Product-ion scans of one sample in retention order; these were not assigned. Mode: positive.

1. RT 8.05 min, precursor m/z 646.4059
mz,intensity
89.062,13
95.095,14
133.090,45
403.290,21
526.398,11
643.419,13
643.473,45
644.482,25
646.406,999

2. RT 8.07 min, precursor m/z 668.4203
mz,intensity
185.997,24
403.279,33
548.383,24
592.170,29
624.398,41
624.896,30
668.419,999

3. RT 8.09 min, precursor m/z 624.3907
mz,intensity
477.993,40
540.011,117
558.023,34
622.035,999
624.389,56

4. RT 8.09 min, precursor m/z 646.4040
mz,intensity
133.091,55
403.285,41
493.331,28
602.370,32
643.486,94
644.462,77
646.405,999

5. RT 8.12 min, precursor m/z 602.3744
mz,intensity
133.087,43
325.213,21
403.274,25
485.359,22
600.428,23
602.373,999

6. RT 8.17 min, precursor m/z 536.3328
mz,intensity
120.968,156
164.009,174
182.034,66
463.278,53
476.263,70
497.277,93
536.332,999

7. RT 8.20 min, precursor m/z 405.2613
mz,intensity
125.022,43
138.064,31
155.073,29
403.280,132
405.261,999

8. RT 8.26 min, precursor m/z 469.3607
mz,intensity
135.117,22
187.038,65
188.041,19
441.327,29
467.344,76
469.363,999

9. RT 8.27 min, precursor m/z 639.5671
mz,intensity
84.082,294
101.112,17
112.078,24
129.103,341
130.087,238
131.092,22
147.115,220
475.451,28
492.482,26
558.533,19
603.545,179
604.551,41
605.549,20
621.555,27
622.544,20
636.423,28
637.436,27
639.567,999

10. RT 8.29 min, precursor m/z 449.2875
mz,intensity
165.092,56
187.037,58
379.282,97
380.298,50
446.273,172
446.342,223
447.275,53
447.344,159
449.288,999

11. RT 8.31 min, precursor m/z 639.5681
mz,intensity
84.083,224
95.089,19
129.103,250
130.088,191
131.090,20
147.114,258
148.118,34
309.279,117
310.285,89
492.479,50
558.521,27
576.527,20
579.229,39
603.545,87
604.553,44
605.555,20
637.438,50
639.567,999

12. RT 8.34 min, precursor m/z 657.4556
mz,intensity
117.037,9
309.283,7
327.227,136
328.231,25
337.186,7
355.194,9
377.140,8
377.244,122
378.248,22
594.163,23
595.168,13
595.435,9
596.176,10
597.454,12
640.534,21
641.543,9
655.408,12
657.455,999

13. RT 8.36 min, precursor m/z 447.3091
mz,intensity
95.088,23
121.065,20
121.103,23
139.075,20
140.071,29
149.097,28
165.092,126
205.120,22
387.287,91
388.289,37
444.351,665
444.422,35
445.272,26
445.349,215
445.428,33
447.308,999

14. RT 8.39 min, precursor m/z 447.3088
mz,intensity
121.068,39
137.066,43
165.092,125
205.125,75
387.287,58
444.348,999
445.280,45
445.345,391
447.307,683

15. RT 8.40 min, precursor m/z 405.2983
mz,intensity
109.102,55
125.024,38
203.034,34
321.215,33
324.297,30
339.223,102
340.227,32
360.323,95
385.352,40
405.295,999

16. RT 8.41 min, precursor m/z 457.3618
mz,intensity
165.092,55
309.273,12
369.357,13
414.421,27
415.411,19
455.351,24
457.363,999

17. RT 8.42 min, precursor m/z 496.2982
mz,intensity
112.088,38
140.072,76
165.093,42
386.375,53
437.341,728
438.343,267
439.347,68
493.238,46
493.316,809
494.315,432
496.297,999

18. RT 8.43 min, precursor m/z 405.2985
mz,intensity
123.118,84
293.143,149
321.212,99
339.222,230
357.234,96
360.326,419
403.245,91
405.296,999

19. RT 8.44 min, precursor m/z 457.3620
mz,intensity
121.101,48
165.092,126
414.416,49
455.345,41
457.362,999

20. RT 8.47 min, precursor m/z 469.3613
mz,intensity
188.071,26
386.380,99
387.384,26
467.345,77
469.362,999

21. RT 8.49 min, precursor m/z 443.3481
mz,intensity
95.086,24
165.095,22
205.123,18
385.272,55
441.328,24
443.347,999

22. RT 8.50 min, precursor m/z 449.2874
mz,intensity
446.299,108
447.303,40
449.287,999

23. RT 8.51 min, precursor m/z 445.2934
mz,intensity
165.092,44
443.346,999
445.292,300

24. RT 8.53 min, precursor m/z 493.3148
mz,intensity
112.038,29
112.085,27
269.249,26
292.188,269
293.194,39
403.319,38
421.333,66
493.313,999

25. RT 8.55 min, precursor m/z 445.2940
mz,intensity
165.093,41
187.040,30
385.268,47
443.294,42
443.347,999
445.292,102

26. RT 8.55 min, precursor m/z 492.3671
mz,intensity
112.037,117
292.188,562
293.193,167
421.326,131
492.364,999

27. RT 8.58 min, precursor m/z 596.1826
mz,intensity
236.240,49
466.126,27
467.127,38
480.107,33
480.137,30
494.145,83
495.160,72
496.155,72
497.157,63
498.170,35
550.177,108
552.182,59
567.152,83
568.191,210
569.194,71
570.185,68
571.184,37
596.184,999

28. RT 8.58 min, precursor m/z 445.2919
mz,intensity
171.074,34
177.087,32
187.035,34
442.423,77
443.346,999
445.296,94

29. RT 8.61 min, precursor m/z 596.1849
mz,intensity
494.157,47
495.118,46
495.164,46
497.161,74
522.151,48
550.176,63
552.183,78
567.149,99
568.192,195
569.151,44
569.195,86
570.208,68
594.385,121
596.184,999

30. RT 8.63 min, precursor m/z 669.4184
mz,intensity
128.072,39
435.265,27
645.365,25
645.706,36
646.032,28
654.545,94
655.554,25
667.399,75
667.908,52
669.421,999

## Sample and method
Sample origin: Homo sapiens
MS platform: maXis
Preparation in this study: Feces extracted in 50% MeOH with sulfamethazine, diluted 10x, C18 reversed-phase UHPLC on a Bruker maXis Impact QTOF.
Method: C18 RP-UHPLC, Bruker maXis Impact
Material: feces
Treatment: with buffer
Extract: 50% methanol
Clinical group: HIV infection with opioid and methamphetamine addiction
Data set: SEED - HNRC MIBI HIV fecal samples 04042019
